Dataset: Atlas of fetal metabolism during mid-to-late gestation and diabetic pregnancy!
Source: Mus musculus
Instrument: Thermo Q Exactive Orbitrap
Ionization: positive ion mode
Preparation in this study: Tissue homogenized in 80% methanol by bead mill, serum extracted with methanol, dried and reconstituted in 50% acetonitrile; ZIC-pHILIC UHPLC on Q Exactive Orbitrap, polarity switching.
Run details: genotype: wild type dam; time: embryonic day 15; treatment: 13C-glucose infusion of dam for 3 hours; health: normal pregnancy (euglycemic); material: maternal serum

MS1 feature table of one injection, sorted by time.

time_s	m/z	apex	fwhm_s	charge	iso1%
1174	118.120	5.8e3	131	-	-
1174	95.061	5.2e3	311	-	-
1174	172.169	4.3e3	25	-	-
1177	129.066	6.9e3	399	-	-
1177	275.943	5.2e3	57	-	-
1177	91.054	4.0e3	61	-	-
1181	163.053	4.4e3	35	-	-
1184	242.877	8.7e3	203	-	-
1184	266.921	6.1e3	142	-	-
1184	148.060	5.1e3	35	-	-
1184	187.132	4.5e3	61	-	-
1188	212.013	3.1e4	122	-	-
1188	450.849	8.6e3	157	-	-
1188	212.074	6.7e3	29	-	-
1188	128.914	6.4e3	82	-	-
1188	152.070	4.7e3	57	-	-
1188	289.933	4.1e3	50	-	-
1192	632.845	1.0e4	161	-	-
1192	716.826	6.2e3	139	-	-
1192	235.921	5.3e3	146	-	-
1192	130.958	5.2e3	143	-	-
1192	211.957	4.7e3	43	-	-
1192	794.801	4.2e3	21	-	-
1195	286.927	7.8e3	153	-	-
1195	384.879	7.6e3	156	-	-
1195	490.868	6.4e3	135	-	-
1195	550.808	5.1e3	92	-	-
1199	484.894	4.2e4	157	-	-
1199	212.177	3.4e4	42	-	-
1199	526.881	3.0e4	178	-	-
1199	402.881	2.5e4	175	-	-
1199	226.904	1.2e4	160	-	-
1199	442.899	1.1e4	160	-	-
1199	356.897	1.1e4	150	-	-
1199	129.957	6.7e3	175	-	-
1199	266.896	6.5e3	125	-	-
1199	148.096	6.0e3	311	-	-
1199	512.850	5.7e3	96	-	-
1199	138.055	5.7e3	280	-	-
1199	378.878	5.0e3	28	-	-
1199	240.942	4.3e3	39	-	-
1202	234.917	2.0e5	178	-	-
1202	296.917	1.2e5	182	-	-
1202	318.899	8.1e4	175	-	-
1202	380.899	5.1e4	178	-	-
1202	206.943	4.7e4	174	-	-
1202	358.917	3.9e4	178	-	-
1202	340.881	3.5e4	175	-	-
1202	250.932	2.7e4	174	-	-
1202	252.927	1.7e4	174	-	-
1202	486.863	1.5e4	175	-	-
1202	464.881	1.5e4	178	-	-
1202	548.863	1.4e4	167	-	-
1202	610.863	9.4e3	164	-	-
1202	446.845	8.8e3	167	-	-
1202	366.866	8.0e3	181	-	-
1202	694.845	6.7e3	143	-	-
1202	654.827	5.5e3	53	-	-
1202	440.876	5.0e3	93	-	-
1202	212.078	4.7e3	28	-	-
1202	506.845	4.4e3	82	-	-
1206	312.905	1.5e4	160	-	-
1206	186.911	1.3e4	171	-	-
1206	380.873	1.3e4	182	-	-
1206	402.014	8.6e3	153	-	-
1206	570.845	8.4e3	171	-	-
1206	128.969	6.0e3	178	-	-
1206	168.970	4.8e3	50	-	-
1209	596.832	6.5e3	114	-	-
1209	139.075	5.3e3	272	-	-
1209	150.026	4.4e3	39	-	-
1209	151.086	4.0e3	28	-	-
1213	424.863	1.4e4	167	-	-
1213	816.782	5.1e3	50	-	-
1213	168.096	4.7e3	93	-	-
1213	229.154	4.5e3	53	-	-
1216	306.901	9.9e3	157	-	-
1216	128.992	7.3e3	143	-	-
1216	169.003	4.9e3	57	-	-
1220	274.909	8.2e4	178	-	-
1220	140.971	7.2e4	199	-	-
1220	164.930	2.8e4	196	-	-
1220	328.909	1.3e4	157	-	-
1220	362.022	1.1e4	164	-	-
1220	116.107	5.1e3	121	-	-
1223	212.011	3.0e4	74	-	-
1223	228.950	2.4e4	192	-	-
1223	212.935	1.5e4	182	-	-
1223	159.995	7.9e3	247	-	-
1223	306.914	5.7e3	121	-	-
1223	350.891	5.6e3	121	-	-
1223	412.891	5.1e3	85	-	-
1223	168.922	5.1e3	25	-	-
1223	117.139	4.8e3	39	-	-
1223	204.159	4.6e3	121	-	-
1223	264.158	4.6e3	42	-	-
1223	163.075	4.5e3	107	-	-
1223	189.122	4.2e3	46	-	-
1223	225.966	4.2e3	60	-	-
1223	344.854	4.0e3	18	-	-
1227	218.948	3.7e4	229	-	-
1227	142.005	2.9e4	348	-	-
1227	213.094	1.5e4	135	-	-
1227	322.876	8.8e3	196	-	-
1227	424.022	7.2e3	131	-	-
1227	204.922	6.0e3	131	-	-
1227	240.930	4.9e3	114	-	-
1227	215.102	4.8e3	67	-	-
1227	388.847	4.6e3	14	-	-
1230	184.961	1.9e4	199	-	-
1230	284.919	1.4e4	153	-	-
1230	212.115	9.7e3	92	-	-
1230	524.855	6.9e3	211	-	-
1230	212.078	5.9e3	25	-	-
1230	612.808	5.9e3	146	-	-
1234	462.855	6.9e3	191	-	-
1234	212.072	6.9e3	28	-	-
1234	444.847	4.7e3	146	-	-
1234	244.117	4.3e3	42	-	-
1237	180.963	3.1e4	174	-	-
1237	262.937	1.3e4	226	-	-
1237	300.909	6.5e3	149	-	-
1241	296.050	1.5e4	188	-	-
1241	528.826	8.6e3	149	-	-
1241	118.006	7.6e3	258	-	-
1241	344.882	6.7e3	203	-	-
1241	125.096	4.7e3	71	-	-
1241	91.054	4.0e3	46	-	-
1244	382.841	6.1e3	174	-	-
1244	294.922	5.7e3	117	-	-
1244	134.081	5.0e3	115	-	-
1244	608.837	4.3e3	39	-	-
1248	212.175	3.3e4	32	-	-
1248	290.268	4.5e3	78	-	-
1251	212.126	2.9e4	42	-	-
1251	406.886	1.7e4	173	-	-
1251	466.823	6.1e3	149	-	-
1251	439.996	4.9e3	32	-	-
1251	187.096	4.5e3	32	-	-
1255	188.175	1.3e5	116	-	-
1255	362.896	2.0e4	177	-	-
1255	306.927	1.1e4	222	-	-
1255	400.853	5.7e3	142	-	-
1255	171.088	5.0e3	25	-	-
1258	377.996	5.7e3	199	-	-
1262	200.950	6.5e3	179	-	-
1262	177.085	4.9e3	116	-	-
1262	144.921	4.3e3	28	-	-
1266	189.178	1.4e4	105	-	-
1266	316.882	4.1e3	43	-	-
1269	180.903	1.8e4	238	-	-
1269	300.894	1.0e4	203	-	-
1269	356.014	7.1e3	227	-	-
1269	185.092	5.4e3	186	-	-
1269	160.060	4.4e3	32	-	-
1269	282.895	4.3e3	18	-	-
1273	190.182	8.2e3	102	-	-
1273	544.801	7.9e3	177	-	-
1273	238.891	5.9e3	67	-	-
1273	344.838	5.3e3	50	-	-
1273	279.092	3.7e3	25	-	-
1276	422.862	1.7e4	185	-	-
1276	218.042	1.1e4	266	-	-
1276	278.911	8.2e3	127	-	-
1276	540.829	6.7e3	88	-	-
1276	278.927	6.4e3	165	-	-
1276	478.829	5.8e3	67	-	-
1280	378.871	1.9e4	136	-	-
1280	234.922	1.2e4	84	-	-
1280	232.164	1.2e4	112	-	-
1280	212.118	7.3e3	25	-	-
1280	196.877	6.0e3	63	-	-
1280	560.775	4.5e3	39	-	-
1280	316.868	4.5e3	46	-	-
1280	198.112	3.7e3	32	-	-
1283	228.195	4.8e3	70	-	-
1283	141.065	3.9e3	14	-	-
1287	212.129	4.1e4	77	-	-
1287	212.058	3.1e4	74	-	-
1287	312.024	6.4e3	148	-	-
1287	118.100	5.3e3	74	-	-
1287	118.052	5.1e3	70	-	-
1287	294.901	4.7e3	38	-	-
1287	189.148	3.8e3	42	-	-
1291	438.837	1.9e4	121	-	-
1291	101.071	4.7e3	46	-	-
1291	284.294	4.4e3	88	-	-
1294	163.029	2.3e4	308	-	-
1294	142.026	2.2e4	208	-	-
1294	176.875	1.6e4	67	-	-
1294	158.922	1.4e4	102	-	-
1294	212.080	1.3e4	123	-	-
1294	454.811	1.0e4	70	-	-
1294	394.845	9.6e3	63	-	-
1294	322.901	7.2e3	190	-	-
1294	157.979	5.1e3	70	-	-
1294	538.795	5.0e3	56	-	-
1294	182.948	4.9e3	67	-	-
1294	216.924	3.8e3	24	-	-
1297	145.018	2.3e4	354	-	-
